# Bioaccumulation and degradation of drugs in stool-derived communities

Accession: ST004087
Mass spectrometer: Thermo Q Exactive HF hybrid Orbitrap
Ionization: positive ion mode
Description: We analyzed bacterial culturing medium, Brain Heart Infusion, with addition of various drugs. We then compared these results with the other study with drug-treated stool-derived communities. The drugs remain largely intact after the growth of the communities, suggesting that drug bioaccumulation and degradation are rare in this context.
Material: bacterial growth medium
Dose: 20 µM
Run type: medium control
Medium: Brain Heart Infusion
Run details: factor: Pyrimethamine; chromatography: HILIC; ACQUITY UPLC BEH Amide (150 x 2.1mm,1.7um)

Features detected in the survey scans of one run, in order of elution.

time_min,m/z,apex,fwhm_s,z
0.50,114.0552,3.8e6,2,-
0.50,155.9743,1.8e6,3,-
0.50,301.1757,1.7e6,3,1
0.50,199.0010,9.4e5,3,-
0.50,342.9314,5.4e5,2,-
0.50,407.9465,5.2e5,4,-
0.50,258.0060,3.5e5,4,-
0.51,215.0849,1.4e6,7,-
0.51,340.2231,1.3e6,2,-
0.51,303.0427,1.2e6,3,-
0.51,206.1288,9.2e5,5,-
0.51,297.0532,8.2e5,5,-
0.51,264.1594,7.5e5,2,-
0.51,442.9835,6.7e5,3,-
0.51,156.0655,5.8e5,4,-
0.51,173.9848,5.4e5,2,-
0.51,262.1074,3.8e5,2,-
0.52,114.0916,4.5e6,3,-
0.52,326.0797,2.4e6,6,1
0.52,192.1019,9.4e5,9,-
0.52,287.1600,7.8e5,4,-
0.52,158.1540,5.7e5,7,-
0.52,680.4801,3.6e5,6,1
0.52,257.1860,4.7e6,3,1
0.52,86.0968,4.3e6,16,-
0.52,124.0871,3.6e6,10,1
0.52,164.0706,3.0e6,7,1
0.52,144.1019,2.5e6,4,-
0.52,271.2015,2.2e6,3,1
0.52,231.1164,1.9e6,7,-
0.52,111.0205,1.9e6,4,-
0.52,116.0708,1.8e6,11,-
0.52,89.5071,1.5e6,4,-
0.52,166.0975,1.5e6,3,-
0.52,275.1390,1.3e6,4,-
0.52,158.1176,1.0e6,5,-
0.52,214.1070,8.2e5,4,-
0.52,326.2074,7.5e5,3,-
0.52,384.3471,6.4e5,8,-
0.52,112.0182,6.1e5,4,-
0.52,269.1496,5.7e5,4,-
0.52,214.1438,5.3e5,4,-
0.52,258.1337,5.1e5,3,-
0.52,74.0605,5.1e5,8,-
0.52,289.1757,5.0e5,3,-
0.52,537.5350,4.4e5,6,-
0.52,335.1966,3.6e5,4,-
0.52,370.2701,3.5e5,3,-
0.53,356.2544,4.2e6,3,1
0.53,188.1281,2.0e6,3,-
0.53,236.1281,1.9e6,4,-
0.53,121.0762,1.9e6,5,-
0.53,239.1390,1.3e6,3,-
0.53,172.0968,1.2e6,4,-
0.53,398.2284,1.1e6,3,-
0.53,98.0603,1.0e6,5,-
0.53,390.2386,8.7e5,3,-
0.53,299.1601,8.1e5,3,-
0.53,211.1078,7.8e5,4,-
0.53,226.1073,6.3e5,4,-
0.53,265.1547,5.6e5,2,-
0.53,99.0140,5.3e5,2,-
0.53,367.1064,5.2e5,5,-
0.53,228.1958,3.7e5,6,-
0.53,281.1496,3.7e5,4,-
0.53,313.1757,3.5e5,4,-
0.53,285.1440,2.2e6,3,-
0.53,185.1285,2.1e6,4,-
0.53,110.5220,1.0e6,4,-
0.53,312.0641,9.3e5,2,-
0.53,133.1053,9.3e5,14,-
0.53,343.2229,8.4e5,2,-
0.53,279.1703,8.0e5,3,-
0.53,267.1339,7.1e5,3,-
0.53,212.1281,7.0e5,3,-
0.53,237.1233,5.3e5,6,-
0.53,303.0094,5.3e5,2,-
0.53,475.2585,5.0e5,2,-
0.53,200.0918,5.0e5,5,-
0.53,289.1576,3.6e5,2,-
0.54,81.0173,4.7e6,2,-
0.54,169.0971,3.7e6,2,-
0.54,97.0399,2.0e6,3,-
0.54,169.0607,1.9e6,2,1
0.54,227.0113,1.8e6,2,-
0.54,230.1388,1.7e6,4,-
0.54,342.2387,1.4e6,3,-
0.54,452.1827,1.1e6,3,-
0.54,171.1128,9.8e5,2,-
0.54,300.1344,8.5e5,3,-
0.54,273.1444,5.4e5,2,-
0.54,229.1547,5.4e5,4,-
0.54,410.2285,4.9e5,3,-
0.54,321.1810,4.8e5,3,-
0.54,305.1859,4.7e5,4,-
0.54,222.1124,4.6e5,3,-
0.54,358.1765,4.5e5,3,-
0.54,185.0921,4.5e5,5,-
0.54,360.1804,4.0e5,2,-
0.54,329.2072,3.9e5,3,-
0.54,241.1183,3.5e5,7,-
0.54,185.9843,3.4e5,3,-
0.55,152.0342,2.1e6,2,-
0.55,167.0815,2.1e6,2,-
0.55,301.2121,1.9e6,2,-
0.55,112.0759,1.9e6,4,-
0.55,194.1288,1.3e6,6,-
0.55,243.1703,1.3e6,3,-
0.55,241.0270,1.1e6,2,-
0.55,233.9882,9.9e5,2,-
0.55,116.0820,8.3e5,2,-
0.55,300.2015,7.8e5,2,-
0.55,398.2650,7.2e5,2,-
0.55,198.1239,6.8e5,7,-
0.55,180.1132,5.8e5,4,-
0.55,439.2914,5.3e5,2,-
0.55,256.1752,5.2e5,2,-
0.55,213.1234,4.9e5,3,-
0.55,437.2758,4.4e5,2,-
0.55,285.1235,4.2e5,3,-
0.55,311.1599,4.2e5,2,-
0.55,312.1917,3.5e5,3,-
0.55,87.1002,3.5e5,7,-
0.55,277.1547,3.5e5,4,-
0.55,117.0059,4.4e6,1,-
0.55,196.9565,3.6e6,3,-
0.55,217.9771,3.5e6,2,-
0.55,61.0110,3.0e6,2,-
0.55,175.9827,2.5e6,12,-
0.55,319.1863,2.3e6,4,-
0.55,199.1441,1.3e6,2,-
0.55,198.1124,9.4e5,3,-
0.55,182.0812,9.1e5,5,-
0.55,379.1864,5.4e5,2,-
0.55,259.1654,3.6e5,3,-
0.56,134.9561,1.8e6,3,-
0.56,273.1808,1.6e6,3,-
0.56,453.3071,1.6e6,4,-
0.56,232.0637,1.1e6,4,-
0.56,239.1489,7.0e5,2,-
0.57,287.1965,4.3e6,3,-
0.57,147.0073,4.0e6,2,-
0.57,365.9029,3.2e6,5,-
0.57,158.0634,2.6e6,6,-
0.57,255.9629,2.2e6,7,-
0.57,176.9508,1.4e6,2,-
0.57,402.8904,3.3e6,5,-
0.57,221.9730,3.2e6,4,-
0.57,165.5012,3.0e6,5,-
0.57,324.8764,2.0e6,3,-
0.57,212.0917,1.7e6,5,-
0.57,292.1033,9.9e5,1,-
0.58,65.9940,2.4e6,7,-
0.58,223.9683,1.5e6,3,-
0.58,254.9645,4.6e6,6,-
0.58,111.0636,2.4e6,9,-
0.58,153.9930,1.5e6,2,-
0.59,62.0190,3.8e6,6,-
0.60,63.0070,2.7e6,6,-
0.60,373.0071,2.3e6,1,-
0.60,260.9558,1.7e6,3,-
0.60,62.9905,3.2e6,7,-
0.60,134.9563,1.5e6,8,-
0.61,257.9629,4.1e6,6,-
0.61,246.9312,2.4e6,3,-
0.61,143.9902,2.5e6,4,-
0.62,145.4887,2.2e6,5,-
0.62,115.0503,2.2e6,4,-
0.63,146.0600,3.3e6,3,-
0.63,162.0774,3.7e6,4,-
0.63,273.1807,1.4e6,5,-
0.64,154.0863,4.2e6,8,-
0.64,96.0480,1.5e6,5,-
0.64,142.0864,1.2e6,4,-
0.65,160.0968,2.2e6,3,-
0.65,124.0758,4.1e6,10,-
0.65,305.1706,3.6e6,7,-
0.65,439.2906,1.4e6,2,-
0.65,453.3061,1.1e6,2,-
0.66,186.0761,1.6e6,3,-
0.67,204.1230,2.3e6,5,-
0.67,259.1651,1.6e6,10,-
0.67,223.9684,1.0e6,4,-
0.67,339.1373,3.5e6,2,-
0.67,114.0915,1.5e6,24,-
0.67,301.1183,1.1e6,3,-
0.67,171.1492,1.1e6,68,-
0.67,336.1667,1.0e6,3,-
0.68,378.0384,1.2e6,2,-
0.68,170.0812,1.1e6,2,-
0.69,138.0914,3.8e6,7,-
0.69,220.9762,2.0e6,6,-
0.69,104.0709,1.5e6,5,-
0.69,233.0955,1.0e6,3,-
0.69,195.1230,6.6e5,3,-
0.69,236.9626,4.6e6,5,-
0.69,217.9772,2.3e6,9,-
0.69,135.0554,9.0e5,2,-
0.69,204.0867,9.0e5,3,-
0.69,180.9419,5.1e5,3,-
0.70,90.0553,2.6e6,47,-
0.70,194.1540,1.8e6,68,-
0.70,221.9680,1.5e6,5,-
0.70,208.0968,9.1e5,4,-
0.70,421.2443,8.8e5,3,-
0.70,361.0481,8.6e5,2,-
0.70,347.0636,7.1e5,3,-
0.70,284.1968,7.0e5,3,-
0.70,292.0299,6.3e5,3,-
0.70,209.9439,4.7e5,5,-
0.70,151.0865,3.6e5,3,-
0.70,128.5139,3.3e6,4,-
0.70,117.0059,3.1e6,4,-
0.70,207.1856,3.0e6,4,-
0.70,149.0710,2.9e6,5,-
0.70,199.1885,1.2e6,29,-
0.70,345.0669,1.1e6,4,-
0.70,241.0818,9.8e5,2,-
0.70,218.9756,7.1e5,5,-
0.70,97.0400,6.4e5,7,-
0.70,280.1656,5.9e5,3,-
0.70,277.9893,3.8e5,2,-
0.71,229.1546,2.1e6,6,-
0.71,188.0918,1.6e6,4,-
0.71,370.2337,1.4e6,6,-
0.71,239.1390,7.6e5,8,-
0.71,328.2231,6.1e5,2,-
0.71,224.1394,5.8e5,6,-
0.71,194.0813,5.4e5,4,-
0.71,283.1652,4.7e5,7,-
0.72,199.9753,1.3e6,3,-
0.72,61.0402,6.9e5,3,-
0.72,173.1285,4.4e6,7,-
0.72,168.0631,2.5e6,2,-
0.72,128.0707,2.3e6,6,-
0.72,331.9152,1.4e6,2,-
0.72,236.0950,9.5e5,5,-
0.72,368.9025,8.7e5,2,-
0.72,278.0145,7.5e5,2,-
0.72,296.0691,5.9e5,4,-
0.72,280.1809,5.3e5,2,-
0.72,191.1389,5.0e5,2,-
0.72,196.0968,3.9e5,7,-
0.72,529.2660,3.7e5,4,-
0.72,340.2230,3.6e5,2,-
0.73,122.0966,3.2e6,4,-
0.73,114.0551,2.4e6,5,-
0.73,241.1698,1.6e6,6,-
0.73,201.1234,1.5e6,6,-
0.73,213.1022,1.3e6,4,-
0.73,263.9988,1.2e6,3,-
0.73,511.2552,1.1e6,5,-
0.73,177.1023,8.5e5,4,-
0.73,222.9718,5.7e5,3,-
0.73,358.2338,4.6e5,7,-
0.74,228.1576,6.6e5,7,-
0.74,156.0655,4.2e6,3,-
0.74,174.0761,2.3e6,3,-
0.74,301.0480,9.6e5,4,-
0.74,132.0656,5.5e5,2,-
0.74,122.0602,4.4e5,6,-
0.74,226.0120,4.4e5,9,-
0.74,270.1812,3.8e5,11,-
0.75,159.1129,1.3e6,7,-
0.75,342.0747,1.0e6,4,-
0.75,296.1352,9.6e5,4,-
0.75,196.0580,6.6e5,2,-
0.75,288.1342,6.4e5,4,-
0.75,140.9958,6.0e5,15,-
0.75,439.1322,5.6e5,2,-
0.75,163.0866,5.5e5,7,-
0.75,480.1586,3.4e5,2,-
0.75,329.9187,3.4e5,6,-
0.76,79.0356,1.6e6,3,-
0.76,97.9691,1.2e6,15,-
0.76,212.0917,6.7e5,10,-
0.76,113.0711,3.9e5,5,-
0.76,227.1542,4.0e6,6,-
0.76,184.9855,4.0e6,18,-
0.76,183.9890,1.7e6,15,-
0.76,139.9879,1.4e6,17,-
0.76,291.1549,1.3e6,5,-
0.76,287.8887,1.0e6,9,-
0.76,261.1445,8.6e5,7,-
0.76,183.1320,8.0e5,3,-
0.76,247.1073,7.7e5,4,-
0.76,223.9883,7.7e5,14,-
0.76,89.5071,7.0e5,11,-
0.76,359.2652,5.0e5,5,-
0.76,376.0589,4.5e5,2,-
0.76,345.0789,3.5e5,2,-
0.77,169.0760,4.5e6,3,-
0.77,98.5123,3.8e6,13,-
0.77,158.0812,2.3e6,4,-
0.77,186.9809,1.5e6,17,-
0.77,252.1230,8.7e5,5,-
0.77,358.0566,8.6e5,5,-
0.77,130.1591,5.7e5,8,-
0.77,269.1131,5.0e5,3,-
0.78,291.1341,6.4e5,8,-
0.78,70.0656,6.1e5,12,-
0.78,227.9953,4.3e5,2,-
0.78,202.1074,4.2e5,6,-
0.78,264.9827,3.6e5,2,-
0.78,176.0917,2.4e6,2,-
0.78,130.0863,2.0e6,6,-
0.78,328.9153,1.8e6,7,-
0.78,235.1077,8.2e5,5,-
0.78,206.1733,6.2e5,5,-
0.78,335.0323,4.9e5,8,-
0.78,455.2862,4.6e5,5,-
0.78,171.1128,4.5e5,8,-
0.79,257.1496,2.0e6,5,1
0.79,180.9898,1.9e6,15,-
0.79,197.0921,1.7e6,3,1
0.79,215.1391,1.2e6,5,-
0.79,317.0301,1.2e6,5,-
0.79,180.1018,1.1e6,4,-
0.79,280.0430,1.1e6,4,-
0.79,441.2706,1.0e6,5,1
0.79,200.9957,1.0e6,13,-
0.79,255.1339,9.1e5,8,-
0.79,211.1264,8.8e5,6,-
0.79,194.1036,7.4e5,5,-
0.79,88.0761,5.1e5,9,-
0.79,246.1336,5.0e5,7,-
0.79,473.1165,4.7e5,3,-
0.79,111.0555,3.8e5,6,-
0.80,168.1131,1.5e6,6,-
0.80,321.0695,1.5e6,4,1
0.80,181.9883,8.5e5,14,-
0.80,336.1894,8.4e5,5,-
0.80,224.0117,8.2e5,14,-
0.80,425.9726,7.9e5,6,-
0.80,234.1335,7.9e5,3,-
0.80,327.1551,5.0e5,7,-
0.81,185.0969,4.1e6,5,1
0.81,110.0651,1.9e6,5,-
0.81,437.1165,1.6e6,3,1
0.81,238.1073,8.2e5,5,-
0.81,123.0966,4.5e5,3,-
0.81,236.0528,4.3e5,4,-
0.81,439.9837,3.6e5,5,-
0.81,159.9692,2.1e6,15,-
0.81,299.0325,1.7e6,6,-
0.81,271.1652,1.4e6,7,1
0.81,423.1032,1.2e6,3,1
0.81,493.2658,1.0e6,4,1
0.81,210.1124,8.2e5,5,-
0.81,279.1334,6.3e5,8,-
0.81,396.2127,5.9e5,3,-
0.81,305.8994,5.1e5,9,-
0.81,153.1022,4.6e5,9,-
0.81,237.1344,3.9e5,7,-
0.81,270.0172,3.8e5,3,-
0.81,478.1434,3.7e5,3,-
0.81,200.0853,3.7e5,4,-
0.81,285.1444,3.7e5,16,-
0.82,138.9953,3.0e6,17,-
0.82,344.2180,3.0e6,9,1
0.82,252.1495,2.0e6,6,-
0.82,245.1496,1.7e6,6,1
0.82,266.1652,1.5e6,6,1
0.82,340.0590,1.0e6,5,-
0.82,113.0348,9.1e5,3,-
0.82,129.0660,8.7e5,4,-
0.82,187.1077,8.3e5,4,-
0.82,294.0536,6.5e5,5,-
0.82,110.5220,6.2e5,13,-
0.82,139.9633,5.9e5,13,-
0.82,109.0226,5.2e5,13,-
0.82,307.9787,4.3e5,3,-
0.82,252.1343,4.3e5,5,-
0.82,464.1279,4.0e5,3,-
0.82,376.2080,4.0e5,3,-
0.82,268.1292,3.8e5,4,-
0.83,200.1262,1.4e6,6,-
0.83,277.1394,1.1e6,6,-
0.83,95.0607,6.3e5,7,-
0.83,192.0767,6.2e5,7,-
0.83,305.1130,4.5e5,7,-
0.83,267.1325,4.3e5,5,-
0.83,366.2002,4.3e5,4,-
0.83,249.0057,4.2e5,3,-
0.83,387.0872,3.9e5,4,-
0.83,60.0449,3.3e6,31,-
0.83,197.1108,2.2e6,6,-
0.83,115.0868,1.6e6,5,-
0.83,192.0689,1.1e6,7,-
0.83,328.1767,7.8e5,4,-
0.83,143.0815,6.7e5,6,-
0.83,150.0583,4.7e5,19,-
0.83,179.0791,3.6e5,4,-
0.84,480.1546,1.0e6,4,1
0.84,255.1703,5.2e5,6,-
0.85,239.1025,4.2e5,5,-
0.85,360.0185,3.8e5,6,-
0.85,360.0672,3.5e5,5,-
0.86,285.0167,1.6e6,5,-
0.86,172.0968,1.4e6,8,-
